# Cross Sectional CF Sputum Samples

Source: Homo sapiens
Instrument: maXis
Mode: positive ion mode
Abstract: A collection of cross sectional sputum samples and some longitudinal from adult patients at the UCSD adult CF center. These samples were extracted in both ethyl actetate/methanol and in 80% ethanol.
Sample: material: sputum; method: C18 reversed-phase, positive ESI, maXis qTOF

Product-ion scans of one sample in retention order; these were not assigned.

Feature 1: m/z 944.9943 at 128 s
{"msms": [[236.1346, 64], [249.1136, 91], [383.1309, 77], [439.8168, 51], [544.7361, 56], [622.8284, 36], [624.8591, 36], [643.9905, 36], [648.8678, 41], [701.0192, 55], [705.9702, 44], [746.7914, 76], [776.3258, 53], [788.4250, 100], [792.7400, 42], [815.8482, 65], [819.3951, 46], [872.7352, 37], [927.7148, 36], [939.3216, 46], [940.1747, 53], [942.0469, 32], [944.9872, 81]]}

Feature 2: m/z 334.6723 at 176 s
{"msms": [[88.0400, 14], [93.0464, 16], [109.9819, 15], [110.0704, 27], [121.0437, 17], [136.0894, 15], [149.0579, 100], [150.0699, 16], [157.1097, 19], [194.1011, 17], [198.1377, 17], [202.1083, 15], [206.1414, 14], [207.0843, 18], [209.1088, 16], [213.1149, 13], [221.1021, 13], [225.1016, 13], [230.1642, 18], [247.1284, 14], [248.0981, 19], [257.1393, 13], [275.1462, 16], [276.0768, 17], [285.1340, 14], [308.8950, 15], [322.1178, 19], [331.1388, 13]]}

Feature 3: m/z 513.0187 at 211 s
{"msms": [[165.0210, 4], [192.0024, 4], [199.8852, 5], [216.0301, 5], [226.0335, 4], [236.8443, 4], [240.2831, 5], [256.0147, 100], [256.0772, 4], [257.0168, 13], [258.0120, 63], [259.0142, 7], [260.0044, 6], [261.0027, 4], [325.8288, 5], [336.1539, 4], [342.9156, 5], [511.3402, 4]]}

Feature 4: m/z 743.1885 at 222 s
{"msms": [[59.9906, 10], [120.0790, 10], [160.0461, 10], [162.0390, 9], [167.1266, 14], [205.0270, 10], [226.1169, 10], [236.0370, 10], [292.2030, 10], [295.0985, 9], [302.0196, 10], [311.1633, 10], [341.1284, 12], [364.0518, 9], [372.0973, 10], [372.1526, 11], [373.1196, 9], [388.0691, 9], [389.0565, 9], [394.0811, 100], [395.0820, 20], [396.0738, 14], [425.0905, 9], [516.0657, 10], [528.3353, 9], [540.0096, 11], [598.3189, 13], [650.9459, 15]]}

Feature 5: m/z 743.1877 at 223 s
{"msms": [[129.0971, 9], [135.0756, 10], [149.0385, 11], [164.9237, 7], [204.0049, 13], [269.1548, 6], [312.1458, 11], [313.1546, 9], [320.0590, 11], [350.1086, 9], [351.2775, 8], [354.0250, 12], [363.0284, 7], [372.0988, 8], [389.0917, 15], [393.7640, 7], [394.0797, 100], [395.0863, 22], [403.1604, 8], [425.2359, 7], [453.2122, 10], [482.3285, 8], [504.9180, 9], [511.3213, 8], [527.0702, 7], [631.9154, 8], [646.0505, 8], [702.9471, 7]]}

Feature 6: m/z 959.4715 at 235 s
{"msms": [[134.9995, 10], [143.1212, 9], [169.0364, 9], [176.0655, 11], [186.0796, 10], [204.2309, 12], [211.1465, 9], [217.7572, 9], [270.1409, 11], [286.1753, 100], [286.2263, 11], [287.1812, 17], [301.1568, 12], [372.1874, 10], [385.2401, 9], [390.1673, 8], [468.2574, 10], [536.5555, 8], [606.7267, 10], [643.7996, 11], [643.9913, 8], [677.9752, 8], [686.4332, 10], [686.5270, 8], [723.1452, 11], [776.5872, 8], [792.0975, 10], [808.8463, 9]]}

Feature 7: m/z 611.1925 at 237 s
{"msms": [[129.1017, 15], [145.0516, 12], [171.0285, 12], [177.0507, 20], [203.1159, 11], [261.0410, 12], [264.0623, 14], [281.0637, 11], [285.0839, 13], [286.1556, 17], [300.9014, 14], [303.0362, 11], [303.0866, 100], [303.1209, 13], [304.0903, 32], [305.0952, 11], [336.1170, 13], [359.2433, 11], [368.9307, 14], [392.2352, 11], [402.3029, 14], [465.1351, 12], [467.9260, 14], [493.9277, 11], [496.1480, 11], [500.1945, 12], [510.7778, 11], [570.1119, 13]]}

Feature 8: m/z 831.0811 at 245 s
{"msms": [[50.0100, 8], [116.0786, 11], [156.0824, 8], [177.9750, 8], [183.1499, 10], [211.1439, 18], [212.1527, 8], [231.0593, 8], [240.1411, 7], [249.1514, 8], [276.1662, 8], [277.2144, 9], [283.1371, 7], [286.1758, 100], [287.1710, 17], [288.1762, 13], [295.1704, 8], [415.2328, 10], [438.2279, 8], [438.2677, 10], [461.2249, 9], [517.2897, 8], [537.2509, 8], [627.2720, 8], [662.8785, 9], [671.9995, 8], [685.4230, 9], [697.7131, 8]]}

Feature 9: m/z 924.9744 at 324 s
{"msms": [[138.0563, 5], [168.0378, 4], [216.0940, 4], [249.9274, 4], [253.1165, 7], [303.9994, 4], [453.2934, 4], [538.2472, 5], [552.7372, 4], [922.0106, 100], [922.2106, 10], [923.0110, 40]]}

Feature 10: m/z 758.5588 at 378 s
{"msms": [[120.0857, 15], [129.1069, 17], [173.1212, 11], [176.0630, 11], [184.0736, 100], [214.2340, 16], [217.1388, 13], [237.1288, 10], [243.1511, 10], [266.1502, 16], [270.9945, 10], [273.1586, 16], [276.0674, 13], [281.8510, 15], [307.1685, 10], [346.1812, 11], [361.8746, 10], [413.2094, 10], [439.0717, 12], [441.1568, 10], [475.1222, 10], [516.2968, 10], [568.8174, 13], [600.3539, 13], [613.5818, 10], [631.4218, 10], [695.4786, 10], [755.5372, 11]]}

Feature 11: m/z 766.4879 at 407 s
{"msms": [[96.9211, 12], [104.1058, 28], [120.0857, 13], [166.0901, 13], [170.0771, 15], [184.0744, 13], [184.1837, 14], [233.0537, 15], [249.8362, 12], [328.0285, 12], [331.2696, 13], [385.2551, 13], [416.9922, 12], [431.1104, 13], [459.2456, 16], [510.3606, 15], [515.2990, 13], [518.3207, 100], [519.3176, 34], [520.3225, 14], [520.3575, 17], [525.2789, 14], [538.5145, 14], [571.2664, 12], [579.5275, 12], [592.3101, 15], [596.3082, 16], [629.5484, 12]]}

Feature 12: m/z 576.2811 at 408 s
{"msms": [[104.1096, 31], [105.8849, 10], [135.0042, 11], [146.9806, 24], [164.1107, 12], [176.9901, 14], [262.0733, 12], [275.2786, 12], [300.8777, 11], [303.1855, 14], [313.2715, 12], [335.9936, 11], [336.0883, 14], [388.1441, 13], [390.1794, 15], [407.8968, 13], [412.1838, 14], [415.2163, 11], [437.2160, 12], [443.0253, 12], [456.5412, 11], [459.2491, 100], [459.3233, 13], [460.2498, 37], [489.3927, 11], [518.3207, 32], [519.3188, 19], [559.4078, 12]]}

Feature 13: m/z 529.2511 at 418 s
{"msms": [[79.0564, 14], [124.9392, 9], [127.0769, 8], [140.0675, 8], [142.9429, 8], [157.0974, 11], [198.9746, 100], [199.9845, 13], [228.8363, 13], [231.0610, 8], [271.1284, 10], [273.2701, 9], [288.0789, 10], [358.2983, 9], [363.0476, 10], [389.2993, 14], [391.2988, 9], [407.3064, 12], [437.2006, 64], [438.2095, 9], [438.2614, 12], [439.2004, 8], [440.8893, 8], [440.9352, 10], [446.1811, 10], [471.1956, 8], [484.2517, 9], [529.2432, 46]]}

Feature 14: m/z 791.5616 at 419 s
{"msms": [[79.0546, 12], [134.9995, 25], [138.1333, 11], [146.9805, 15], [156.0154, 12], [184.0711, 37], [186.0796, 14], [191.0998, 12], [244.9522, 13], [299.0870, 12], [332.9358, 16], [341.3074, 11], [354.2984, 12], [357.1516, 15], [485.2497, 14], [501.7564, 15], [513.1169, 14], [529.2440, 16], [529.3550, 13], [539.0495, 12], [573.0682, 15], [605.5480, 100], [605.6093, 12], [606.5563, 41], [608.5544, 14], [654.5574, 13], [693.3933, 12], [789.5985, 11]]}

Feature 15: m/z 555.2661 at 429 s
{"msms": [[176.0656, 12], [190.8087, 12], [195.0831, 16], [198.9720, 98], [199.0008, 17], [217.9979, 12], [235.0031, 14], [238.0665, 13], [243.2813, 11], [246.9413, 11], [263.9818, 12], [272.0918, 11], [289.9717, 15], [290.9305, 13], [292.9548, 13], [343.1328, 12], [363.2221, 14], [385.1653, 12], [386.3327, 16], [419.1749, 13], [462.8361, 10], [463.2184, 100], [464.2226, 33], [482.2157, 11], [496.2503, 11], [512.2170, 15], [525.7483, 11], [555.2589, 31]]}

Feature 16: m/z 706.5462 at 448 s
{"msms": [[46.0757, 6], [81.0734, 9], [97.0973, 7], [104.1086, 8], [120.9913, 7], [124.9992, 12], [135.0018, 7], [158.9692, 6], [164.9954, 7], [184.0731, 100], [185.0755, 11], [206.8872, 6], [216.2375, 6], [241.9282, 6], [260.9512, 6], [264.2628, 6], [283.9507, 7], [337.2735, 6], [340.2992, 6], [356.0630, 6], [385.1457, 6], [410.9575, 7], [433.2137, 6], [464.1712, 7], [546.3433, 7], [568.7650, 6], [582.9758, 7], [611.2842, 6]]}

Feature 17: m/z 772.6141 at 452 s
{"msms": [[120.9608, 9], [143.0120, 9], [164.0037, 8], [165.0645, 9], [184.0734, 100], [196.8586, 10], [204.0891, 9], [247.9827, 14], [270.9847, 9], [291.2630, 10], [327.2873, 10], [329.0771, 9], [346.9695, 8], [362.3779, 9], [394.0251, 11], [418.1013, 12], [445.2750, 9], [499.2442, 9], [508.9650, 10], [603.5464, 9], [628.5280, 8], [629.5651, 13], [632.5639, 11], [674.0012, 9], [757.5605, 10], [769.2595, 9], [770.5281, 10], [770.6077, 9]]}

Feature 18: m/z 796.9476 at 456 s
{"msms": [[53.9214, 18], [135.0014, 20], [138.0632, 14], [166.0850, 14], [168.0635, 16], [184.0740, 100], [194.9998, 16], [233.0871, 15], [237.7445, 18], [256.2585, 17], [354.8750, 21], [366.1414, 29], [475.9268, 17], [510.2976, 14], [514.1488, 19], [518.4851, 15], [528.2073, 14], [560.0895, 15], [567.8979, 16], [587.9927, 15], [604.9263, 17], [627.5463, 14], [642.8620, 20], [682.5795, 17], [748.9290, 17], [792.5565, 14], [794.4997, 16], [794.6005, 34]]}

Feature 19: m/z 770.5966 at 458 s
{"msms": [[73.9436, 10], [121.1028, 9], [146.9853, 9], [168.0634, 12], [184.0723, 100], [185.0734, 10], [194.9996, 9], [204.0860, 9], [229.0108, 12], [243.1292, 9], [290.8794, 13], [305.9570, 9], [330.3401, 14], [331.9897, 9], [335.2684, 9], [372.0338, 9], [402.7695, 13], [435.9734, 10], [504.3422, 9], [527.0294, 11], [565.1106, 10], [627.5707, 11], [628.5222, 9], [629.5416, 13], [664.9734, 9], [667.0101, 12], [711.2889, 10], [770.6025, 11]]}

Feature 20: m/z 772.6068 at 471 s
{"msms": [[135.0042, 7], [158.9642, 7], [184.0731, 100], [184.1042, 7], [185.0751, 12], [195.0031, 11], [227.1856, 6], [255.2253, 6], [319.9812, 8], [341.3026, 7], [366.9635, 6], [373.1661, 7], [384.7559, 7], [411.2479, 6], [425.2366, 7], [470.9716, 6], [485.8501, 6], [523.0125, 7], [581.3405, 7], [585.3736, 6], [591.5267, 6], [600.5025, 6], [606.5606, 7], [630.5738, 7], [672.8971, 6], [768.5556, 7], [770.5979, 7], [772.6071, 12]]}

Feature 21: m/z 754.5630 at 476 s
{"msms": [[86.0943, 6], [111.0792, 6], [112.8989, 7], [124.9947, 7], [146.9805, 7], [168.0763, 8], [184.0724, 100], [192.0656, 8], [195.0108, 7], [204.1883, 8], [227.1765, 6], [274.0890, 6], [276.8870, 6], [287.1924, 7], [341.7935, 6], [361.2708, 22], [380.8585, 7], [382.2369, 6], [389.3080, 6], [416.0670, 7], [514.4608, 8], [549.5121, 8], [578.5204, 9], [611.5362, 10], [639.4573, 6], [697.5216, 12], [697.6188, 7], [698.5454, 6]]}

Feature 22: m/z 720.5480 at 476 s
{"msms": [[59.9583, 11], [79.0546, 11], [80.9482, 9], [147.9945, 10], [161.9935, 14], [176.0708, 15], [184.0729, 100], [185.0783, 23], [191.1795, 12], [247.2380, 12], [265.2978, 11], [280.2779, 10], [313.1092, 11], [327.2115, 10], [341.3093, 10], [363.2522, 10], [365.2706, 11], [379.9086, 11], [410.8567, 11], [411.9373, 9], [434.1161, 10], [444.8469, 11], [452.9630, 12], [533.3738, 13], [549.4934, 10], [564.0198, 9], [577.5140, 11], [578.5425, 11]]}

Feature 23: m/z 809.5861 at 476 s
{"msms": [[83.0959, 7], [87.9767, 7], [97.1169, 7], [123.8329, 7], [135.1127, 7], [146.9815, 8], [179.1838, 7], [184.0727, 100], [185.0754, 6], [207.0273, 7], [207.9978, 28], [306.9663, 7], [314.9974, 8], [339.2954, 7], [347.0988, 8], [364.9326, 7], [441.2276, 9], [515.8223, 7], [525.2604, 6], [552.4751, 7], [605.5649, 7], [623.4841, 8], [627.5366, 9], [729.6225, 7], [750.5065, 7], [754.5372, 7], [807.5670, 13], [809.5790, 12]]}

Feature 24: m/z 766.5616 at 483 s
{"msms": [[95.0088, 10], [107.0869, 11], [126.0550, 11], [135.0065, 13], [150.9792, 10], [164.0118, 13], [177.0112, 11], [184.0727, 100], [186.0987, 12], [265.8617, 11], [320.8958, 9], [327.1327, 9], [341.9776, 9], [342.3195, 11], [352.2773, 11], [384.6974, 10], [425.1341, 10], [436.0279, 11], [488.7156, 13], [506.3672, 9], [508.3866, 9], [529.9090, 9], [577.5151, 11], [629.5650, 9], [638.4746, 11], [712.5203, 9], [730.2514, 10], [766.5522, 26]]}

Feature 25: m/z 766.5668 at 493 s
{"msms": [[86.0980, 12], [120.9803, 11], [125.0036, 12], [135.0018, 10], [138.0561, 12], [164.0056, 10], [176.0654, 11], [184.0746, 100], [185.0743, 11], [250.9054, 11], [263.2390, 13], [325.1649, 10], [334.0138, 11], [394.1430, 12], [433.2176, 11], [461.2462, 10], [527.3352, 11], [561.5201, 10], [575.5167, 11], [577.5060, 17], [578.5145, 11], [585.4836, 10], [625.5192, 16], [627.5272, 21], [639.4538, 10], [670.4543, 10], [672.8551, 11], [724.4819, 11]]}

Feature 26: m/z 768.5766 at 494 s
{"msms": [[138.1728, 12], [164.0049, 11], [181.7769, 10], [184.0718, 100], [184.1134, 15], [195.0029, 14], [219.0175, 12], [265.2622, 12], [306.0858, 10], [313.2710, 17], [335.1048, 12], [358.8254, 12], [365.0959, 10], [387.2904, 12], [405.2070, 13], [411.3767, 11], [420.8859, 10], [477.2953, 9], [568.6417, 13], [577.5093, 26], [606.3497, 10], [638.4318, 10], [697.5139, 14], [697.5873, 10], [708.4955, 14], [756.5370, 11], [765.4592, 10], [766.5505, 10]]}

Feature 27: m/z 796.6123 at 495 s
{"msms": [[55.0600, 8], [109.1019, 7], [135.0041, 7], [146.9828, 8], [147.0167, 8], [163.0630, 10], [168.0763, 9], [184.0734, 100], [185.0769, 9], [195.0066, 15], [199.9778, 10], [298.0257, 8], [305.9884, 7], [306.9803, 7], [362.9378, 7], [371.1564, 8], [459.2505, 9], [482.7089, 10], [482.9229, 9], [559.0172, 8], [562.0151, 7], [607.5516, 11], [625.5060, 11], [628.5275, 8], [646.9458, 8], [680.3790, 8], [728.5114, 8], [796.6075, 12]]}

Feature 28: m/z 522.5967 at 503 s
{"msms": [[85.0975, 10], [110.1008, 9], [176.0707, 6], [178.9842, 10], [180.1056, 10], [184.0699, 10], [187.1440, 10], [261.9507, 6], [271.3142, 10], [287.0137, 6], [301.2153, 7], [329.1957, 9], [337.0949, 6], [343.1583, 6], [348.3650, 9], [349.2129, 6], [349.3644, 8], [363.1460, 6], [368.3353, 9], [403.0049, 10], [407.2462, 8], [446.3490, 7], [447.3533, 7], [459.8767, 12], [479.0164, 6], [503.3516, 8], [517.8602, 6], [522.5988, 100]]}

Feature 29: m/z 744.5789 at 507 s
{"msms": [[95.0851, 15], [96.0834, 8], [109.1061, 9], [111.1149, 7], [112.0556, 7], [134.8310, 7], [153.1608, 8], [184.0740, 100], [184.1216, 7], [193.0808, 7], [195.0026, 7], [197.0092, 7], [302.1927, 6], [306.3260, 7], [339.2846, 8], [411.3487, 8], [454.3604, 7], [516.0889, 7], [538.9529, 6], [547.5057, 7], [602.5623, 7], [603.5381, 21], [603.6901, 6], [604.5404, 17], [604.6254, 7], [605.5445, 31], [606.5432, 10], [742.5607, 6]]}

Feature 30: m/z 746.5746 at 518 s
{"msms": [[86.0958, 5], [109.0985, 8], [123.1137, 8], [124.9999, 7], [164.0037, 4], [168.0043, 6], [177.0694, 5], [184.0724, 100], [184.1017, 6], [185.0742, 7], [270.9749, 4], [308.2927, 5], [316.0004, 5], [319.2705, 4], [334.3086, 5], [337.2718, 5], [339.2847, 4], [354.0368, 4], [361.2737, 6], [387.2907, 4], [603.5370, 20], [604.5411, 10], [605.5467, 21], [606.5485, 11], [611.5254, 4], [707.4989, 5], [744.5887, 5], [746.5717, 5]]}

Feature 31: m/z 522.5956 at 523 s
{"msms": [[138.0259, 6], [158.0207, 5], [162.0468, 7], [184.0730, 6], [187.0735, 6], [198.8662, 6], [211.1002, 5], [233.0173, 6], [245.1514, 5], [247.0569, 6], [262.2599, 5], [263.1298, 6], [270.1182, 5], [270.3149, 11], [271.3185, 5], [288.3019, 6], [300.9120, 7], [323.1919, 7], [337.0948, 7], [337.2700, 5], [382.3304, 5], [383.7816, 7], [395.1899, 6], [455.4628, 6], [478.1906, 5], [519.0828, 6], [520.4424, 6], [522.5964, 100]]}

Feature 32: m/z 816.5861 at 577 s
{"msms": [[104.1249, 5], [146.9817, 11], [173.1291, 4], [184.0737, 100], [185.0759, 5], [208.0002, 5], [429.2800, 4], [605.5550, 5], [606.5526, 6], [628.5347, 5], [630.5551, 5], [633.5221, 5], [634.5283, 4], [635.5336, 8], [757.5089, 14], [759.5185, 4], [759.5529, 6], [813.6470, 4], [814.4850, 4], [814.6258, 4], [814.6733, 5], [816.5886, 11]]}

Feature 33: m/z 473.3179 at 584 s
{"msms": [[55.0041, 9], [99.0404, 8], [163.0963, 7], [173.0429, 7], [174.0407, 5], [184.8970, 16], [204.0609, 5], [213.1504, 10], [224.0388, 7], [243.8401, 5], [249.0687, 16], [250.0628, 8], [305.1279, 47], [306.1346, 13], [340.9751, 9], [361.1906, 100], [362.1923, 30], [363.2043, 10], [363.8821, 4], [364.2083, 7], [417.2526, 11], [419.2488, 7], [452.4731, 4], [471.3381, 5], [473.3150, 5]]}

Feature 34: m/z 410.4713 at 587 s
{"msms": [[81.0717, 10], [90.0660, 11], [90.9758, 14], [98.9789, 6], [103.1212, 7], [125.0748, 10], [131.0038, 9], [155.8343, 7], [176.0656, 16], [180.1084, 9], [184.0757, 7], [184.8970, 10], [242.2808, 6], [291.1475, 10], [324.1730, 8], [350.1871, 7], [350.3434, 11], [353.1732, 11], [392.9090, 7], [410.4712, 100]]}

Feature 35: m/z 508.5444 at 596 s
{"msms": [[85.0977, 9], [132.9955, 9], [146.9133, 9], [147.1206, 10], [173.0272, 10], [176.0656, 14], [197.1183, 9], [225.8754, 10], [230.1408, 10], [240.2711, 11], [244.8531, 11], [251.0949, 14], [254.2421, 10], [256.2610, 11], [258.2292, 10], [277.1720, 11], [310.3549, 10], [312.3188, 11], [317.8800, 10], [321.1348, 10], [330.3408, 12], [372.1573, 9], [492.5382, 12], [492.7235, 11], [505.5227, 9], [506.4796, 18], [506.5546, 12], [508.5459, 100]]}

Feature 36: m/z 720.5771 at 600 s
{"msms": [[55.0025, 7], [86.0962, 10], [98.9868, 8], [119.0466, 9], [137.0932, 9], [151.1973, 8], [164.0138, 7], [167.1653, 10], [184.0737, 100], [185.0804, 20], [186.0796, 8], [195.0081, 9], [216.9192, 6], [255.2316, 6], [261.1760, 8], [284.8122, 9], [295.8847, 8], [369.9510, 7], [394.0919, 7], [417.2275, 7], [452.7938, 8], [523.4488, 8], [525.6615, 7], [552.5406, 7], [577.5167, 27], [622.1497, 7], [717.5218, 7], [717.6975, 10]]}

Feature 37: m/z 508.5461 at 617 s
{"msms": [[123.0755, 12], [124.9400, 13], [133.0826, 11], [135.0021, 14], [162.0647, 13], [176.0949, 12], [184.8944, 12], [195.9729, 14], [246.0958, 15], [248.1708, 16], [251.1516, 11], [256.3130, 13], [271.1159, 12], [295.8955, 11], [307.0470, 15], [360.6585, 14], [363.1544, 11], [369.2715, 13], [372.1689, 11], [386.3489, 11], [391.2328, 16], [448.3093, 15], [492.5533, 12], [502.1137, 14], [505.3302, 13], [505.5182, 23], [506.9987, 16], [508.5441, 100]]}

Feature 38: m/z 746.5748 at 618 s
{"msms": [[95.0865, 9], [109.1063, 8], [184.0248, 11], [184.0746, 100], [185.0723, 9], [195.0065, 14], [206.9041, 9], [247.1135, 10], [258.8174, 7], [279.2657, 15], [293.1526, 9], [312.0484, 9], [312.2626, 8], [339.2811, 9], [342.8792, 9], [405.3158, 8], [466.8699, 8], [535.8154, 8], [560.4904, 8], [566.1805, 8], [603.5353, 13], [604.5359, 14], [605.5498, 19], [605.6360, 9], [606.5609, 8], [678.9706, 9], [683.4914, 10], [702.5222, 8]]}

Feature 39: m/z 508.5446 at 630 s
{"msms": [[89.0578, 11], [90.9759, 8], [123.0534, 9], [128.9551, 10], [135.0066, 11], [151.1478, 9], [162.9998, 9], [185.9633, 12], [216.9252, 19], [217.0804, 14], [218.0774, 9], [229.0112, 8], [239.2613, 9], [256.1601, 8], [256.2662, 19], [270.9751, 9], [282.3188, 9], [284.2914, 17], [326.3459, 10], [361.1379, 9], [382.4007, 8], [427.2109, 9], [444.2020, 10], [476.3496, 10], [492.5203, 11], [505.3212, 8], [506.5515, 8], [508.5440, 100]]}

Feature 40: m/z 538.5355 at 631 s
{"msms": [[80.9463, 10], [87.1154, 5], [90.9757, 10], [109.1060, 8], [156.8034, 7], [162.0441, 9], [184.8885, 7], [190.0240, 7], [207.8288, 6], [226.9547, 6], [230.1396, 6], [245.8458, 6], [254.2637, 6], [268.8419, 6], [281.2946, 21], [281.3303, 6], [282.2787, 100], [283.2824, 26], [299.3047, 24], [301.3172, 6], [310.8372, 5], [371.1600, 7], [419.1471, 6], [457.3139, 6], [482.5077, 6], [536.5709, 8], [536.6151, 19], [536.8591, 6]]}

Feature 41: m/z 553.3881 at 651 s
{"msms": [[104.0053, 11], [135.0036, 26], [141.0764, 13], [147.0120, 19], [162.0509, 17], [171.1469, 12], [176.0659, 12], [184.8864, 12], [191.0313, 10], [201.0673, 11], [213.9839, 16], [216.9280, 11], [218.9206, 15], [242.8424, 11], [258.7819, 13], [258.8094, 12], [263.1965, 13], [282.3176, 26], [313.1792, 79], [313.2914, 17], [314.1810, 32], [327.2010, 12], [406.0681, 11], [464.5099, 16], [508.5623, 12], [550.6249, 100], [551.6323, 29], [553.3879, 15]]}

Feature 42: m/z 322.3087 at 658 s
{"msms": [[97.0619, 15], [99.0777, 11], [145.0826, 10], [156.0997, 7], [165.1589, 9], [175.1302, 11], [176.0864, 12], [184.8908, 11], [188.0342, 11], [215.1832, 11], [236.1163, 11], [242.2464, 9], [256.0226, 9], [256.1339, 8], [265.1648, 12], [289.3419, 8], [294.1703, 5], [303.1467, 11], [319.1562, 9], [320.1684, 18], [320.2794, 7], [322.3084, 100]]}

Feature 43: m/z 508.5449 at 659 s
{"msms": [[80.9537, 11], [82.9457, 12], [88.0738, 8], [135.0020, 9], [162.0448, 8], [169.0340, 10], [176.0695, 22], [184.2108, 12], [184.8894, 8], [186.8942, 9], [190.9324, 10], [228.2337, 8], [239.1199, 9], [256.2557, 16], [257.2621, 8], [258.2758, 10], [269.2924, 11], [282.3187, 9], [284.2861, 8], [286.8425, 12], [325.9905, 8], [346.7768, 10], [355.9810, 8], [382.4162, 8], [433.8434, 8], [479.5047, 9], [505.3436, 9], [508.5442, 100]]}

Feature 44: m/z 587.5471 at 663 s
{"msms": [[87.0433, 9], [158.0259, 9], [158.9644, 10], [163.0049, 8], [176.0658, 15], [177.0881, 8], [180.0740, 9], [190.0176, 15], [204.9877, 7], [209.1181, 8], [216.9205, 17], [217.1977, 9], [218.9238, 7], [229.9448, 8], [248.9637, 8], [261.0801, 8], [282.0784, 10], [307.3083, 8], [335.9829, 9], [380.2155, 10], [436.9296, 9], [458.1316, 9], [463.0691, 9], [466.2773, 9], [525.9587, 9], [548.7864, 9], [584.8839, 9], [587.5489, 100]]}

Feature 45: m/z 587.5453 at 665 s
{"msms": [[58.0164, 11], [80.9465, 10], [90.9759, 8], [133.9876, 8], [135.0066, 18], [147.0120, 18], [157.9909, 9], [158.0708, 10], [158.9653, 11], [164.0827, 9], [176.0658, 17], [187.8630, 11], [191.0121, 10], [198.8720, 9], [212.9965, 10], [216.9214, 12], [233.0297, 13], [264.9842, 9], [312.2976, 8], [315.9794, 9], [341.9374, 9], [367.3599, 9], [438.5015, 13], [519.4230, 8], [539.5303, 11], [551.6025, 10], [585.4125, 8], [587.5449, 100]]}

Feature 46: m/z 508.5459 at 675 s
{"msms": [[90.9777, 36], [132.9884, 12], [135.0042, 12], [135.1151, 13], [147.0167, 17], [149.0605, 12], [151.0084, 15], [158.9742, 13], [162.0493, 16], [162.9946, 12], [176.0613, 14], [184.8901, 14], [185.8845, 18], [189.0280, 15], [213.0050, 13], [216.9250, 18], [256.2617, 14], [257.2732, 17], [279.1210, 13], [282.2784, 13], [282.3083, 14], [340.2556, 20], [389.1236, 15], [397.1801, 20], [442.2263, 12], [464.5160, 20], [506.5639, 12], [508.5448, 100]]}

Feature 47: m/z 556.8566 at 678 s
{"msms": [[90.9208, 39], [90.9877, 32], [134.1003, 38], [137.0165, 33], [147.0191, 37], [158.9642, 33], [164.0011, 34], [176.0665, 45], [184.8899, 36], [200.8559, 39], [205.9134, 43], [207.9007, 53], [216.9240, 100], [218.0860, 39], [226.9493, 33], [228.1574, 51], [268.3046, 36], [282.3117, 49], [291.1169, 35], [295.0920, 34], [317.8795, 30], [319.1638, 41], [324.8964, 32], [355.8118, 36], [415.1634, 33], [496.5692, 36], [497.3580, 35], [541.5634, 49]]}

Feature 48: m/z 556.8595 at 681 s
{"msms": [[80.9466, 55], [90.9722, 53], [124.0855, 56], [158.9627, 100], [185.2052, 40], [186.1180, 61], [187.0358, 44], [196.8645, 42], [211.0429, 55], [212.0404, 40], [216.9229, 40], [218.7974, 41], [218.9184, 49], [226.9504, 91], [233.0255, 40], [264.9586, 44], [286.9864, 41], [344.7704, 48], [349.1248, 39], [355.9738, 40], [362.9273, 66], [377.1905, 42], [389.9091, 47], [469.9247, 39], [487.3375, 46], [507.9707, 44], [509.5759, 42], [553.5938, 46]]}

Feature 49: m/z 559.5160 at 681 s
{"msms": [[108.0828, 10], [124.9770, 11], [125.0859, 15], [135.0019, 11], [147.0191, 12], [158.9624, 12], [162.0524, 10], [166.0901, 12], [190.0214, 10], [200.9573, 10], [205.0813, 12], [210.8836, 11], [216.9297, 10], [226.9501, 12], [234.0319, 10], [274.1089, 14], [274.7279, 13], [284.8693, 10], [289.1328, 10], [306.0267, 11], [309.0892, 10], [376.2791, 11], [381.8990, 14], [452.2145, 10], [515.3484, 13], [541.8317, 11], [557.4345, 10], [559.5144, 100]]}

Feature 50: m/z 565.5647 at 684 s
{"msms": [[89.0595, 13], [147.0128, 14], [160.9754, 11], [163.0011, 13], [176.0654, 12], [190.0239, 12], [202.0350, 13], [206.8927, 11], [226.9510, 19], [227.9530, 13], [233.0231, 13], [242.2465, 11], [254.1020, 13], [267.2666, 12], [282.2761, 100], [295.2932, 12], [309.3387, 15], [310.3075, 45], [311.2824, 12], [311.3120, 18], [327.3335, 16], [338.1463, 16], [446.9706, 14], [498.1291, 14], [499.3677, 11], [510.5395, 13], [520.6005, 17], [563.3652, 15]]}

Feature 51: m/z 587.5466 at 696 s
{"msms": [[80.9518, 12], [89.0614, 12], [134.0161, 12], [145.1475, 11], [158.0257, 9], [158.9666, 16], [159.9708, 12], [160.0362, 9], [178.9019, 9], [190.9282, 13], [200.8897, 13], [216.9234, 31], [226.9501, 11], [242.9342, 10], [255.0189, 10], [260.9480, 11], [262.9076, 10], [299.9197, 9], [311.8759, 10], [322.8144, 10], [345.1684, 9], [355.2122, 11], [368.0686, 10], [381.8214, 10], [383.1315, 14], [417.2601, 10], [549.1302, 10], [587.5489, 100]]}
